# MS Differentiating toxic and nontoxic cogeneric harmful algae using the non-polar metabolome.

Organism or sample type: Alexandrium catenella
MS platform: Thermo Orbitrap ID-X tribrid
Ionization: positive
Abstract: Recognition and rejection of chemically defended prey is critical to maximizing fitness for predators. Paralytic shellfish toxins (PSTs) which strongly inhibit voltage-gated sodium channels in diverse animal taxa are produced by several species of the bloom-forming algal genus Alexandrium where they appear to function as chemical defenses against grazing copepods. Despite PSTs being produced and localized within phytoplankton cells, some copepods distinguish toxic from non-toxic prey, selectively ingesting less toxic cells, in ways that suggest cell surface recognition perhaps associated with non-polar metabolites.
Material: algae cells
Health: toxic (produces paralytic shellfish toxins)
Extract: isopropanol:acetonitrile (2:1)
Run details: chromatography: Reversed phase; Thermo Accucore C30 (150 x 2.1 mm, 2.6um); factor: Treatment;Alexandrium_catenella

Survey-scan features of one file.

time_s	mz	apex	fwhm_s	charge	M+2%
45	548.346	3.7e5	3	-	-
45	320.875	3.7e5	2	-	-
45	489.314	3.7e5	5	-	-
46	569.314	3.7e6	3	1	-
46	613.341	3.5e6	3	1	-
46	657.367	2.4e6	3	1	-
46	701.393	1.8e6	3	1	-
46	745.419	1.2e6	3	1	-
46	636.398	7.9e5	4	2	-
46	180.095	7.5e5	3	-	-
46	382.932	6.8e5	3	-	-
46	833.472	5.8e5	2	-	-
46	916.569	5.3e5	3	-	-
46	392.961	4.3e5	3	-	-
46	415.254	3.9e5	2	-	-
46	877.498	3.5e5	2	-	-
46	285.015	3.2e6	2	1	73
46	740.464	2.9e6	3	1	11
46	312.109	2.7e6	3	1	26
46	245.067	2.4e6	3	1	35
46	261.131	2.2e6	3	-	-
46	331.008	2.0e6	3	1	100
46	784.490	1.9e6	4	1	-
46	191.092	1.6e6	2	-	-
46	228.057	1.5e6	3	-	-
46	324.973	1.4e6	4	1	43
46	380.935	1.3e6	3	-	-
46	627.356	1.3e6	2	1	-
46	378.938	1.2e6	2	-	-
46	828.516	1.2e6	4	1	-
46	217.105	1.1e6	3	-	-
46	407.028	1.1e6	2	-	-
46	295.044	1.0e6	4	1	44
46	315.101	1.0e6	3	-	-
46	184.032	1.0e6	5	-	-
46	497.236	9.5e5	3	-	-
46	267.014	9.2e5	4	1	26
46	872.542	8.1e5	3	1	-
46	541.262	8.0e5	3	-	-
46	268.083	7.5e5	3	-	-
